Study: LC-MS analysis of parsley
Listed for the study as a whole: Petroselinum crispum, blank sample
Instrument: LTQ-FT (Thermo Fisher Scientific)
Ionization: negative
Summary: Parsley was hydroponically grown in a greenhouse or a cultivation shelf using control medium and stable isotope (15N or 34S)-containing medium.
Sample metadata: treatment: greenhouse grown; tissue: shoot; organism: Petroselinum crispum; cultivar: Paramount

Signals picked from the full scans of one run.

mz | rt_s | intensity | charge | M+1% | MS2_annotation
629.172 | 2713 | 1.1e5 | 1 | 28 |
845.214 | 2716 | 2.6e5 | 1 | 39 |
431.099 | 2716 | 2.3e5 | 1 | 17 |
487.182 | 2716 | 2.0e5 | 1 | 23 |
815.203 | 2719 | 7.4e5 | 1 | 36 |
395.192 | 2719 | 3.2e5 | 1 | 16 |
779.233 | 2719 | 2.8e5 | 1 | 35 |
441.198 | 2719 | 2.7e5 | 1 | 16 |
565.156 | 2721 | 2.4e5 | 1 | 30 | C26H29O14-
693.130 | 2725 | 9.8e5 | 1 | 25 |
547.167 | 2725 | 2.3e5 | 1 | 22 |
649.141 | 2725 | 1.3e5 | 1 | 32 |
501.162 | 2725 | 1.1e5 | 1 | 26 |
465.271 | 2729 | 1.1e5 | 1 | 24 |
387.166 | 2731 | 7.7e5 | 1 | 15 |
863.319 | 2734 | 7.0e5 | 1 | 38 |
433.172 | 2734 | 1.4e5 | 1 | 21 |
431.156 | 2734 | 1.1e5 | - | - |
843.255 | 2738 | 2.7e6 | 1 | 32 |
695.147 | 2738 | 1.8e5 | 1 | 32 |
705.189 | 2738 | 1.3e5 | 1 | 41 |
1255.361 | 2738 | 1.1e5 | 1 | 63 |
901.296 | 2740 | 3.6e6 | 1 | 37 |
823.193 | 2740 | 2.8e6 | 1 | 35 |
411.094 | 2740 | 1.5e6 | - | - |
367.104 | 2740 | 1.4e6 | 1 | 15 |
1313.402 | 2740 | 2.1e5 | 1 | 56 |
1107.249 | 2740 | 1.3e5 | 1 | 60 |
665.137 | 2742 | 2.5e5 | 1 | 31 |
1135.280 | 2742 | 2.3e5 | 1 | 55 |
1077.238 | 2742 | 1.6e5 | 1 | 42 |
1165.292 | 2742 | 1.5e5 | 1 | 62 |
1293.340 | 2742 | 1.5e5 | 1 | 77 |
1175.334 | 2742 | 1.4e5 | 1 | 58 |
615.194 | 2742 | 1.3e5 | 1 | 32 |
939.276 | 2744 | 1.2e7 | 1 | 46 |
469.135 | 2744 | 1.2e7 | 1 | 19 |
881.234 | 2744 | 9.3e6 | 1 | 41 |
1351.382 | 2744 | 2.0e5 | 1 | 68 |
1409.425 | 2744 | 1.0e5 | 1 | 60 |
1445.387 | 2749 | 1.0e5 | 1 | 99 |
1033.280 | 2751 | 3.1e6 | 1 | 47 |
975.240 | 2751 | 1.6e6 | 1 | 40 |
1080.286 | 2751 | 1.8e5 | 2 | 98 |
1362.362 | 2751 | 1.4e5 | 2 | 139 |
1051.266 | 2751 | 1.2e5 | 2 | 100 |
798.213 | 2751 | 1.1e5 | 2 | 72 |
1333.341 | 2753 | 1.3e5 | 2 | 146 |
995.304 | 2763 | 1.1e6 | 1 | 48 |
1409.363 | 2763 | 4.6e5 | - | - |
1410.867 | 2763 | 2.7e5 | - | - |
1127.285 | 2765 | 2.1e6 | 1 | 62 |
387.166 | 2765 | 2.2e5 | - | - |
1127.789 | 2770 | 8.7e5 | 2 | 151 |
1409.864 | 2770 | 6.8e5 | - | - |
1410.365 | 2770 | 5.6e5 | 1 | 23 |
1173.294 | 2770 | 2.8e5 | 1 | 52 |
609.145 | 2774 | 2.0e6 | 1 | 24 |
845.214 | 2774 | 8.3e5 | 2 | 92 |
509.225 | 2774 | 1.8e5 | 1 | 32 |
563.140 | 2776 | 6.3e6 | 1 | 25 |
1029.347 | 2776 | 1.9e5 | 1 | 42 |
465.198 | 2776 | 1.7e5 | 1 | 23 |
991.272 | 2785 | 1.2e6 | 1 | 43 |
383.135 | 2789 | 4.2e5 | 1 | 16 |
855.257 | 2789 | 3.2e5 | 1 | 38 |
1021.283 | 2793 | 7.8e5 | 1 | 51 |
1157.301 | 2793 | 3.3e5 | 1 | 63 |
1203.305 | 2793 | 1.3e5 | 1 | 59 |
639.156 | 2798 | 1.6e6 | 1 | 26 |
1233.311 | 2798 | 1.2e6 | 1 | 54 |
1041.252 | 2798 | 1.7e5 | 1 | 47 |
1187.310 | 2801 | 5.9e5 | 1 | 54 |
447.094 | 2801 | 1.1e5 | 1 | 20 |
543.172 | 2803 | 2.1e5 | 1 | 24 |
1063.295 | 2805 | 2.5e5 | 1 | 44 |
593.209 | 2807 | 1.3e5 | 1 | 22 |
469.135 | 2809 | 3.5e5 | 1 | 19 |
665.135 | 2811 | 1.3e6 | 1 | 26 |
621.146 | 2811 | 4.9e5 | 1 | 25 |
1259.294 | 2813 | 3.6e5 | 1 | 61 |
843.423 | 2813 | 1.3e5 | 1 | 49 |
695.146 | 2813 | 1.2e5 | 1 | 28 |
811.194 | 2813 | 1.1e5 | 1 | 44 |
489.198 | 2817 | 1.6e5 | 1 | 27 |
1233.309 | 2824 | 8.8e5 | 1 | 54 |
1484.387 | 2824 | 1.5e5 | 2 | 150 |
593.150 | 2826 | 5.1e6 | 1 | 25 |
1187.308 | 2829 | 1.3e6 | 1 | 57 |
1073.373 | 2835 | 1.1e5 | 1 | 49 |
595.166 | 2837 | 5.0e5 | 1 | 24 |
479.214 | 2837 | 2.8e5 | 1 | 20 |
613.214 | 2837 | 1.4e5 | 1 | 32 |
667.151 | 2837 | 1.1e5 | 1 | 35 |
1085.372 | 2837 | 1.0e5 | 1 | 51 |
609.146 | 2839 | 1.4e5 | 1 | 29 |
491.214 | 2842 | 4.5e5 | 1 | 19 |
465.198 | 2842 | 3.1e5 | 1 | 16 |
419.193 | 2842 | 1.9e5 | 1 | 22 |
1243.300 | 2846 | 3.2e5 | 1 | 67 |
